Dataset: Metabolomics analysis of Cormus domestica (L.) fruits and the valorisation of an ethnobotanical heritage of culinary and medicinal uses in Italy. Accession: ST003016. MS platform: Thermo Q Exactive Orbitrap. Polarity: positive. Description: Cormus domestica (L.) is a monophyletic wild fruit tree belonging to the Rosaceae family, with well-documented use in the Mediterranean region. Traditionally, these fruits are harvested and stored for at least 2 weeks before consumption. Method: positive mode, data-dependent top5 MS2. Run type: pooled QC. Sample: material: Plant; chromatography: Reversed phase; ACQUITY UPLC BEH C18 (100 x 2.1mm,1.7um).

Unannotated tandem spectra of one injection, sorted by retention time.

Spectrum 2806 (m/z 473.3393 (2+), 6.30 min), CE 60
69.070/23; 79.054/16; 91.459/5; 96.081/23; 114.091/100; 132.102/5; 165.091/8; 207.103/8; 209.165/6; 227.176/6; 228.159/5; 351.743/14; 360.257/6; 407.794/6; 408.285/26; 416.797/28; 464.336/14; 464.827/25; 473.339/45; 606.416/7; 701.499/7; 719.504/9

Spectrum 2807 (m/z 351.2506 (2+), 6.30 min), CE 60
69.070/14; 79.054/10; 96.081/16; 97.065/3; 113.107/4; 114.091/100; 115.095/2; 209.165/4; 228.160/2; 285.703/7; 286.198/1; 294.217/2; 342.245/13; 342.741/4; 351.248/12; 474.342/3; 475.326/4; 548.417/2; 587.426/3; 588.410/17; 589.414/2; 679.512/3

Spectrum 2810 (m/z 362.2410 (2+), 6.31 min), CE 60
77.939/2; 77.944/4; 91.459/1; 114.091/2; 175.370/1; 362.241/44; 683.486/3; 701.494/100; 702.497/16

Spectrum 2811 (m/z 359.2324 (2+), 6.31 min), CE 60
55.054/2; 56.965/5; 69.070/10; 79.054/4; 96.081/17; 114.091/5; 170.049/2; 180.602/2; 188.060/4; 189.607/3; 214.633/2; 228.138/4; 236.652/2; 237.143/4; 265.123/2; 266.671/2; 275.675/2; 283.133/2; 284.680/2; 293.686/4; 350.229/4; 359.233/100

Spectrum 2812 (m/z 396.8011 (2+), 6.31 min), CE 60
69.070/16; 79.054/10; 96.081/22; 97.065/3; 113.107/4; 114.091/100; 115.094/2; 132.102/2; 209.165/3; 227.176/2; 228.160/5; 245.186/1; 321.265/1; 322.250/2; 362.743/6; 434.349/4; 435.334/8; 547.434/3; 548.418/10; 549.420/2; 661.501/3; 702.496/3

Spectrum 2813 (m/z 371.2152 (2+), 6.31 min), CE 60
67.054/8; 69.070/48; 79.054/21; 84.081/5; 94.065/5; 95.049/4; 96.081/64; 97.065/4; 112.076/6; 113.107/9; 114.091/100; 209.165/10; 249.127/16; 271.078/7; 288.104/9; 289.088/7; 305.670/37; 306.171/5; 362.212/88; 362.713/14; 371.217/49; 384.163/6

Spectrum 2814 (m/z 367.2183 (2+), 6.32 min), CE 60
55.055/7; 69.070/50; 79.054/19; 96.081/65; 113.107/9; 114.091/75; 185.038/8; 186.022/8; 188.589/6; 209.166/10; 213.031/9; 245.130/28; 254.135/6; 280.112/13; 281.094/10; 299.105/7; 301.672/44; 302.174/6; 358.214/86; 358.716/15; 367.220/100; 376.169/10

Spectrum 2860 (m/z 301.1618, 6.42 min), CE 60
56.965/2; 67.054/3; 69.070/3; 79.054/2; 81.070/3; 83.049/2; 93.070/2; 95.086/2; 97.065/3; 102.970/2; 105.070/3; 107.087/2; 109.101/3; 121.101/2; 123.080/3; 202.802/2; 243.771/2; 301.163/100

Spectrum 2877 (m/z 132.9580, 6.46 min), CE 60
56.942/6; 59.930/4; 68.982/14; 69.034/2; 72.937/5; 73.028/1; 77.008/2; 86.993/45; 90.948/5; 91.024/4; 91.054/2; 101.008/2; 103.054/1; 104.964/2; 105.003/100; 105.070/4; 109.035/3; 118.967/3; 119.019/24; 122.974/2; 123.014/24; 128.019/2

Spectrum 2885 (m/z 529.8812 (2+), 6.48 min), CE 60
79.054/16; 96.081/24; 97.065/4; 113.107/5; 114.091/100; 209.165/5; 227.175/8; 228.159/8; 408.285/9; 416.797/8; 464.335/6; 464.827/16; 473.340/23; 473.841/5; 520.877/10; 521.370/16; 529.882/66; 606.420/6; 701.497/5; 719.505/9; 814.577/5; 832.590/8

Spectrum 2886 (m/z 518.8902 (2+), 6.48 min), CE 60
79.054/11; 96.081/23; 97.065/2; 113.107/8; 114.091/100; 132.102/3; 209.165/10; 226.191/3; 227.176/5; 228.160/12; 245.186/3; 322.249/4; 340.259/2; 341.243/6; 452.360/2; 453.344/3; 565.444/5; 566.430/4; 678.527/6; 679.515/4; 791.611/3; 792.600/2

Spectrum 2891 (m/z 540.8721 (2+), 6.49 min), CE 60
91.460/1; 96.081/1; 114.091/6; 135.217/1; 209.165/1; 228.160/1; 341.245/1; 540.873/100; 566.432/1; 588.405/1; 1058.757/8; 1059.768/2

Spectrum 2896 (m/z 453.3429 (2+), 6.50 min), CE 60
69.070/15; 79.054/10; 96.081/23; 97.065/2; 113.107/5; 114.091/100; 115.095/2; 132.102/2; 209.165/5; 227.175/3; 228.159/9; 245.186/3; 322.249/2; 341.243/4; 434.349/4; 435.333/5; 547.433/7; 548.418/8; 566.428/1; 660.516/3; 661.503/5; 774.585/2

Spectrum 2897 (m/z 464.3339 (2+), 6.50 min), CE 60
69.070/8; 79.054/5; 81.057/1; 96.081/15; 97.065/1; 105.044/1; 113.107/2; 114.091/35; 115.095/1; 116.083/1; 132.102/1; 209.165/2; 227.175/1; 228.159/2; 351.742/1; 408.285/1; 448.626/1; 464.335/100; 606.418/1; 719.501/1; 832.590/2; 905.682/1

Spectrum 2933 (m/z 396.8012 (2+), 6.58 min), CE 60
67.054/1; 68.049/1; 69.070/13; 79.054/10; 96.081/22; 97.065/2; 113.107/7; 114.091/100; 115.095/2; 209.165/7; 226.191/2; 227.175/2; 228.159/3; 322.248/2; 341.243/1; 435.332/2; 436.317/1; 452.359/1; 453.343/1; 548.417/1; 566.427/2

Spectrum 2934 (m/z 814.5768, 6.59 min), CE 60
796.566/1; 814.579/100

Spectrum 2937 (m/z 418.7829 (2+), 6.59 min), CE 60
69.070/1; 79.054/1; 90.503/1; 90.510/1; 96.081/1; 104.695/1; 114.091/3; 418.784/100; 796.569/1; 814.578/28; 815.581/5

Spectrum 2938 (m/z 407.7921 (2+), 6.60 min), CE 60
69.070/15; 79.054/12; 96.081/16; 97.065/3; 113.107/5; 114.091/100; 209.165/5; 228.159/3; 285.703/3; 342.245/14; 342.742/3; 350.758/3; 351.251/3; 398.787/19; 399.286/5; 407.791/20; 474.341/2; 475.325/2; 571.384/2; 587.426/4; 588.410/6; 701.494/10

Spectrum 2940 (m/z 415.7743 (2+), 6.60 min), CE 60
69.070/10; 79.054/4; 96.081/17; 113.107/2; 114.091/8; 170.049/2; 180.601/2; 188.059/4; 189.607/2; 209.165/2; 228.138/3; 236.652/2; 237.144/4; 265.122/3; 283.133/3; 293.686/3; 350.228/1; 360.195/2; 377.223/1; 378.207/1; 406.770/1; 415.775/100

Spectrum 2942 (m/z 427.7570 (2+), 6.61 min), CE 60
67.054/7; 69.070/37; 79.054/20; 84.081/6; 86.096/4; 94.065/5; 95.049/5; 96.081/60; 112.076/5; 113.107/12; 114.091/100; 209.165/10; 249.126/7; 271.079/6; 288.104/7; 289.087/5; 305.670/13; 362.212/30; 362.713/4; 418.754/78; 419.255/14; 427.759/43

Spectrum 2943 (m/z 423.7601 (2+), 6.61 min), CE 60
69.070/43; 79.054/23; 96.081/66; 113.107/14; 114.091/100; 184.006/5; 185.038/8; 186.021/9; 209.164/10; 213.032/12; 245.130/17; 280.112/11; 281.094/10; 298.123/5; 299.105/8; 301.673/23; 358.214/38; 358.714/7; 376.168/7; 414.756/85; 415.257/15; 423.762/94

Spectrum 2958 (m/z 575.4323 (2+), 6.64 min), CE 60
96.081/24; 97.065/3; 113.107/10; 114.091/100; 132.102/2; 209.165/13; 226.191/3; 227.175/7; 228.160/14; 245.186/4; 322.250/4; 340.260/3; 341.243/8; 453.343/3; 454.328/3; 565.443/6; 566.430/3; 678.527/7; 679.518/4; 791.613/7; 792.604/3; 904.693/3

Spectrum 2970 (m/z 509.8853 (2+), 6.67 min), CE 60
79.054/10; 96.081/25; 97.065/2; 113.107/6; 114.091/100; 132.102/3; 209.165/8; 226.191/2; 227.175/4; 228.160/12; 245.186/3; 322.249/2; 340.260/2; 341.243/6; 434.349/4; 435.334/5; 547.433/7; 548.418/7; 660.517/9; 661.504/6; 773.600/4; 774.589/3

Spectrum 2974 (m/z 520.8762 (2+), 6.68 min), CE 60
79.054/5; 91.461/1; 95.049/1; 96.081/11; 97.065/1; 113.107/2; 114.091/32; 130.218/1; 132.102/1; 209.165/2; 227.175/1; 228.160/2; 464.333/1; 464.825/1; 475.327/1; 493.337/1; 520.877/100; 571.385/1; 606.422/2; 684.465/1; 719.502/1; 945.676/2

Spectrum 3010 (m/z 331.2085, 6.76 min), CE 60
56.965/2; 57.070/1; 71.086/1; 84.971/1; 123.042/1; 186.231/1; 309.256/1; 331.210/100

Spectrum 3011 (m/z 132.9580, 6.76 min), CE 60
56.942/7; 59.930/3; 68.982/15; 69.034/2; 72.937/6; 73.028/1; 77.008/2; 79.054/1; 86.993/48; 90.948/5; 91.024/5; 91.054/2; 101.008/2; 104.964/2; 105.003/100; 105.070/4; 109.035/2; 118.967/3; 119.019/27; 122.974/2; 123.014/27; 128.019/2

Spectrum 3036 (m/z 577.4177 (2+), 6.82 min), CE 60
81.057/1; 95.049/1; 96.081/10; 97.065/1; 113.107/1; 114.091/31; 132.102/1; 144.353/2; 209.165/2; 227.176/1; 228.160/1; 458.300/1; 475.327/3; 475.829/1; 493.336/1; 571.385/1; 577.419/100; 606.421/2; 719.502/1; 832.585/2; 927.658/1; 1058.750/1

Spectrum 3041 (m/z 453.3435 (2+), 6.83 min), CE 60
69.070/14; 79.054/9; 96.081/23; 97.065/3; 113.107/8; 114.091/100; 115.095/2; 209.165/10; 226.191/4; 227.175/3; 228.159/6; 322.249/4; 339.275/1; 341.243/3; 435.333/3; 444.338/2; 453.343/2; 548.417/2; 549.403/1; 565.443/3; 566.429/2; 679.514/1

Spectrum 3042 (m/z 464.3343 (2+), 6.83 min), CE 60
69.070/14; 79.054/12; 96.081/18; 97.065/3; 113.107/5; 114.091/100; 209.165/6; 228.159/4; 342.245/6; 350.758/3; 398.787/15; 399.285/4; 407.301/4; 407.793/6; 455.329/22; 455.829/5; 464.333/24; 587.426/5; 588.411/4; 700.510/5; 701.495/6; 814.578/5

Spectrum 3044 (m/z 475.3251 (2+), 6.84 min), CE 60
91.461/1; 96.081/1; 114.091/2; 118.830/1; 475.326/100; 909.653/2; 927.662/14; 928.664/3

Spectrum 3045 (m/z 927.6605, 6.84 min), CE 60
103.068/3; 103.076/3; 909.650/1; 927.663/100

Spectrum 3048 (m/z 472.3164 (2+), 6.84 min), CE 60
69.070/8; 79.054/4; 96.081/17; 113.107/3; 114.091/11; 170.049/2; 180.602/1; 188.059/4; 189.607/2; 209.165/2; 228.139/2; 236.652/2; 237.143/4; 265.122/3; 282.149/1; 283.133/3; 293.686/2; 350.228/1; 360.195/2; 377.222/2; 378.206/2; 472.317/100

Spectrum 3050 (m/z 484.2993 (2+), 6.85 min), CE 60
67.054/6; 69.070/25; 79.054/16; 84.081/4; 95.049/5; 96.081/57; 113.107/10; 114.091/100; 209.165/11; 249.127/5; 271.077/5; 288.104/7; 289.088/6; 305.670/7; 322.248/4; 362.212/9; 384.163/5; 418.754/30; 419.254/5; 475.296/67; 475.798/15; 484.301/53

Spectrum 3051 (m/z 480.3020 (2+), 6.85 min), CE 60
69.070/22; 79.054/15; 96.081/49; 113.108/11; 114.091/80; 185.038/6; 186.022/5; 209.166/10; 213.032/6; 245.130/9; 280.112/8; 281.096/7; 298.122/5; 299.105/8; 301.673/10; 358.214/8; 376.171/6; 394.181/4; 414.756/23; 471.298/60; 471.799/14; 480.304/100

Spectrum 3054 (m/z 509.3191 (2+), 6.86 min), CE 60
118.830/2; 475.326/100; 475.827/21; 491.292/2; 909.643/2; 927.660/16; 928.670/2

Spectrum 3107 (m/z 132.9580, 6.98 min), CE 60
56.942/5; 58.998/1; 59.930/3; 68.982/14; 69.034/2; 72.937/5; 73.028/1; 77.008/2; 86.993/44; 90.948/4; 91.024/5; 91.054/1; 101.009/2; 104.963/2; 105.003/100; 105.070/4; 109.035/2; 118.968/3; 119.019/25; 122.974/2; 123.014/27; 128.019/1

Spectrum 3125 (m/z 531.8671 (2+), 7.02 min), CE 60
114.091/1; 531.868/100; 1022.734/2; 1040.745/11; 1041.747/3

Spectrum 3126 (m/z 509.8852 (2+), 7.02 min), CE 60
79.054/10; 96.081/27; 97.065/2; 113.107/10; 114.091/100; 115.095/2; 209.165/13; 226.191/4; 227.175/4; 228.159/7; 322.249/4; 339.275/2; 341.243/4; 435.333/3; 452.359/2; 500.880/3; 548.417/3; 565.444/3; 566.430/2; 661.501/2; 678.527/3; 679.516/2

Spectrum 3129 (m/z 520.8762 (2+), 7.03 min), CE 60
79.054/12; 96.081/20; 113.107/6; 114.091/100; 209.165/8; 228.160/7; 398.787/8; 407.795/4; 408.285/4; 455.329/17; 455.828/4; 463.842/5; 464.336/8; 511.871/29; 512.373/8; 520.876/31; 587.426/6; 588.411/4; 700.510/9; 701.497/6; 813.593/6; 814.580/5

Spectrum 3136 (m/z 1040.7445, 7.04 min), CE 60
260.182/1; 1022.735/1; 1040.746/100

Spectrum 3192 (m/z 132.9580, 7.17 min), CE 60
56.942/6; 58.998/2; 59.930/3; 68.982/13; 69.033/1; 72.937/4; 77.008/2; 86.993/41; 90.948/4; 91.024/5; 91.054/1; 101.009/2; 104.964/3; 105.003/100; 105.070/3; 109.035/3; 118.968/2; 119.019/23; 122.974/1; 123.014/25; 128.020/1

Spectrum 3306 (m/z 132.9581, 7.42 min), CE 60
56.942/6; 58.998/1; 59.930/4; 68.982/13; 72.937/5; 77.008/2; 86.993/44; 90.948/5; 91.024/4; 101.008/1; 104.963/2; 105.003/100; 105.070/4; 109.035/3; 118.968/2; 119.019/24; 122.974/1; 123.014/23; 128.019/2

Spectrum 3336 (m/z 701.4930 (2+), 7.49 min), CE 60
175.371/2; 175.434/1; 588.409/5; 589.413/1; 683.481/1; 701.494/100; 796.569/1; 814.578/5; 815.581/1; 1380.000/8; 1380.998/3

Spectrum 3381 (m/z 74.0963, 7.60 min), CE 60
56.050/2; 74.097/100

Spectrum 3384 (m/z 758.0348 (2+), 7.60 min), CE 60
189.506/1; 189.569/1; 588.410/4; 701.493/5; 702.501/1; 758.036/100; 796.563/1; 814.578/5; 815.585/1; 909.658/1; 927.663/4; 928.667/1; 1493.081/7; 1494.087/3

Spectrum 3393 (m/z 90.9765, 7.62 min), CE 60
59.049/45; 61.029/40; 62.982/82; 65.039/100

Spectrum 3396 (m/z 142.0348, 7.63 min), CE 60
55.054/5; 56.942/31; 57.070/4; 59.930/6; 64.927/36; 68.982/17; 72.937/24; 82.014/7; 86.993/59; 90.948/10; 100.024/49; 100.894/6; 105.003/100; 113.964/19; 114.964/14; 118.035/23; 118.967/6; 119.019/12; 123.014/22; 128.019/53; 131.974/12; 142.035/4

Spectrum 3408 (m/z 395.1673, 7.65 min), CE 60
67.054/2; 69.070/2; 84.080/2; 91.054/2; 107.086/3; 109.065/2; 111.082/2; 123.042/2; 223.131/4; 281.172/5; 349.091/3; 395.167/100

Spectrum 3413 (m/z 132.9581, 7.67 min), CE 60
56.942/5; 59.930/4; 68.982/14; 69.033/1; 72.937/4; 77.008/2; 86.993/46; 90.948/3; 91.024/5; 91.054/1; 101.008/2; 104.964/2; 105.003/100; 105.070/3; 109.035/2; 118.968/2; 119.019/27; 122.974/2; 123.014/25; 128.019/2

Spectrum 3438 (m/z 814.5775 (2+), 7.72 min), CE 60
203.640/1; 203.703/1; 588.410/5; 589.410/1; 701.485/2; 814.578/100; 927.663/2; 1022.737/2; 1040.744/6; 1041.750/1; 1605.771/1; 1606.169/8; 1607.172/2

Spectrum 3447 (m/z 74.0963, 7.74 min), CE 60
56.050/2; 74.097/100

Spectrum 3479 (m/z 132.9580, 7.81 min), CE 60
56.942/5; 58.998/1; 59.930/3; 68.982/14; 72.937/4; 77.008/2; 86.993/47; 90.948/3; 91.024/4; 91.054/1; 101.008/2; 104.964/2; 105.003/100; 105.070/3; 109.035/3; 118.967/3; 119.019/28; 123.014/25; 128.019/1

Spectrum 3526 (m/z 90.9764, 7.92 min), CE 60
59.049/54; 61.028/100; 62.982/50; 65.039/87

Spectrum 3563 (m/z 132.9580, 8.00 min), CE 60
56.942/5; 58.998/1; 59.930/3; 68.982/15; 72.937/4; 77.008/2; 86.993/44; 90.948/4; 91.024/5; 101.008/2; 104.964/3; 105.003/100; 105.070/3; 109.035/3; 118.967/3; 119.019/25; 122.974/2; 123.014/23; 128.019/2

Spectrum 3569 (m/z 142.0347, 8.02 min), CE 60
55.934/3; 56.942/31; 59.930/4; 64.927/22; 68.982/17; 72.937/17; 82.014/7; 86.993/51; 90.948/10; 100.024/54; 100.894/5; 105.003/100; 110.009/3; 113.964/19; 114.092/5; 114.964/12; 118.035/24; 118.968/6; 119.019/14; 123.014/20; 128.019/42; 131.974/14

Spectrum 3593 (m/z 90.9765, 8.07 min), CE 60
58.036/30; 59.049/100; 61.028/79; 62.982/82; 65.039/99; 69.999/35

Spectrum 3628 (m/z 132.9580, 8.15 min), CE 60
56.942/6; 58.998/1; 59.930/3; 68.982/13; 69.034/1; 72.937/4; 77.008/2; 86.993/47; 90.948/4; 91.024/4; 101.008/3; 104.963/2; 105.003/100; 105.070/2; 109.035/3; 118.968/3; 119.019/26; 122.974/1; 123.014/24; 128.019/2

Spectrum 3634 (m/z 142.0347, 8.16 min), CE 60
55.934/6; 56.942/29; 59.930/5; 64.927/24; 68.982/11; 72.937/22; 82.014/6; 86.993/49; 90.948/12; 100.024/52; 100.894/4; 105.003/100; 109.959/3; 113.964/25; 114.964/10; 118.035/24; 118.967/4; 119.019/10; 123.014/19; 128.019/47; 131.974/15; 142.035/3

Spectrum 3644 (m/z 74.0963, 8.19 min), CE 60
56.050/2; 74.097/100

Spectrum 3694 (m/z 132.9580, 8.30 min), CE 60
56.942/6; 58.998/1; 59.930/3; 68.982/15; 72.937/5; 77.008/2; 86.993/46; 90.948/4; 91.024/4; 91.054/1; 101.008/2; 104.963/3; 105.003/100; 105.070/2; 109.035/3; 118.967/2; 119.019/27; 122.974/2; 123.014/23; 128.019/2

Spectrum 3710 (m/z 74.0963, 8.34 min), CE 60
56.050/2; 74.097/100

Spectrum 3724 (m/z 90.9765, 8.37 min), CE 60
59.049/63; 61.029/93; 62.982/61; 65.039/100; 73.084/36

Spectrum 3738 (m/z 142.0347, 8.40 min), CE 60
56.942/36; 59.930/6; 64.927/23; 68.982/16; 72.937/27; 74.953/3; 82.014/8; 86.993/46; 90.948/18; 100.024/52; 100.895/9; 105.003/100; 110.009/4; 113.964/27; 114.964/7; 118.035/27; 118.968/5; 119.019/5; 123.014/20; 128.019/51; 131.975/16; 136.953/3
